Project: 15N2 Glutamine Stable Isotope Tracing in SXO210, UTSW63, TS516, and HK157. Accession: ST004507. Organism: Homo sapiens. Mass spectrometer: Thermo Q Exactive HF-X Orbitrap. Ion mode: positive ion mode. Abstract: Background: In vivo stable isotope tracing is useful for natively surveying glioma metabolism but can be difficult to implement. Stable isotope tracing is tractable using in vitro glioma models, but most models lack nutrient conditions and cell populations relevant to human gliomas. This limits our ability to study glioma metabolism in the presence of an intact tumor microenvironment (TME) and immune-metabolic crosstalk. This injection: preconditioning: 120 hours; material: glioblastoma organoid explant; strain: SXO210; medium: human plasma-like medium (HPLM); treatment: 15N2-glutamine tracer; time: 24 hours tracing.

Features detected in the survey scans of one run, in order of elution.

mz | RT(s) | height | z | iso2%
143.081 | 216 | 1.3e5 | - | -
76.039 | 216 | 1.2e5 | - | -
499.155 | 216 | 1.2e5 | - | -
300.471 | 216 | 1.2e5 | - | -
226.618 | 216 | 1.1e5 | - | -
837.545 | 217 | 8.5e5 | - | -
526.312 | 217 | 8.4e5 | - | -
272.294 | 217 | 5.3e5 | - | -
524.296 | 217 | 5.0e5 | - | -
339.288 | 217 | 4.0e5 | - | -
221.169 | 217 | 4.0e5 | - | -
651.532 | 217 | 3.5e5 | 1 | -
325.320 | 217 | 3.2e5 | - | -
388.341 | 217 | 2.7e5 | - | -
789.545 | 217 | 2.4e5 | - | -
304.269 | 217 | 2.4e5 | - | -
332.217 | 217 | 2.3e5 | - | -
231.023 | 217 | 2.1e5 | - | -
284.133 | 217 | 2.0e5 | - | -
653.548 | 217 | 2.0e5 | - | -
298.185 | 217 | 2.0e5 | - | -
126.074 | 217 | 1.9e5 | - | -
254.115 | 217 | 1.7e5 | - | -
253.190 | 217 | 1.6e5 | - | -
89.071 | 217 | 1.5e5 | - | -
162.112 | 217 | 1.5e5 | - | -
97.065 | 217 | 1.3e5 | - | -
546.280 | 217 | 1.2e5 | - | -
214.179 | 217 | 1.1e5 | - | -
402.232 | 218 | 1.2e6 | 1 | -
250.093 | 218 | 1.0e6 | - | -
304.291 | 218 | 9.5e5 | - | -
360.273 | 218 | 6.5e5 | - | -
813.544 | 218 | 5.0e5 | - | -
238.140 | 218 | 3.8e5 | - | -
227.129 | 218 | 3.5e5 | - | -
548.295 | 218 | 2.3e5 | - | -
305.314 | 218 | 2.3e5 | - | -
304.329 | 218 | 2.1e5 | - | -
380.172 | 218 | 1.8e5 | - | -
304.396 | 219 | 4.9e5 | - | -
283.262 | 219 | 2.7e5 | - | -
207.133 | 219 | 2.1e5 | - | -
817.575 | 219 | 2.0e5 | - | -
655.563 | 219 | 1.9e5 | - | -
96.922 | 219 | 1.9e5 | - | -
160.096 | 219 | 1.6e5 | - | -
307.309 | 219 | 1.4e5 | - | -
328.191 | 219 | 1.3e5 | - | -
247.636 | 219 | 1.3e5 | - | -
106.065 | 219 | 1.2e5 | - | -
287.232 | 219 | 1.0e5 | - | -
176.091 | 219 | 1.0e5 | - | -
94.929 | 220 | 1.8e5 | - | -
828.512 | 220 | 1.6e5 | - | -
810.524 | 220 | 1.6e5 | - | -
246.169 | 220 | 1.4e5 | - | -
228.268 | 222 | 5.7e5 | - | -
244.263 | 222 | 2.1e5 | - | -
160.901 | 222 | 2.1e5 | - | -
858.523 | 222 | 2.0e5 | - | -
304.282 | 222 | 1.8e5 | - | -
332.258 | 222 | 1.8e5 | - | -
87.055 | 222 | 1.6e5 | - | -
834.523 | 222 | 1.5e5 | - | -
214.154 | 222 | 1.1e5 | - | -
392.331 | 222 | 1.0e5 | - | -
838.556 | 223 | 9.3e5 | - | -
816.572 | 223 | 3.4e5 | - | -
362.252 | 223 | 3.0e5 | - | -
164.091 | 223 | 2.5e5 | - | -
355.062 | 223 | 2.4e5 | - | -
326.231 | 223 | 1.4e5 | - | -
862.554 | 223 | 1.4e5 | - | -
426.341 | 223 | 1.3e5 | - | -
87.044 | 224 | 2.9e5 | - | -
113.070 | 224 | 2.5e5 | - | -
82.052 | 224 | 1.2e5 | - | -
144.065 | 224 | 1.2e5 | - | -
313.175 | 224 | 1.1e5 | - | -
546.252 | 224 | 9.8e4 | - | -
336.147 | 224 | 8.7e4 | - | -
769.556 | 224 | 6.3e4 | - | -
590.424 | 225 | 6.8e4 | - | -
430.087 | 226 | 1.2e5 | - | -
97.076 | 227 | 2.0e5 | - | -
104.992 | 227 | 1.2e5 | - | -
795.605 | 227 | 9.8e4 | - | -
123.117 | 227 | 9.0e4 | - | -
209.153 | 227 | 6.8e4 | - | -
239.138 | 227 | 5.3e4 | - | -
210.997 | 227 | 4.8e4 | - | -
358.206 | 229 | 1.1e6 | 1 | -
362.304 | 229 | 7.0e5 | - | -
99.055 | 229 | 6.9e5 | - | -
374.325 | 229 | 6.7e5 | 1 | -
346.222 | 229 | 1.3e5 | - | -
233.112 | 229 | 1.1e5 | - | -
138.066 | 229 | 8.7e4 | - | -
280.120 | 229 | 7.8e4 | - | -
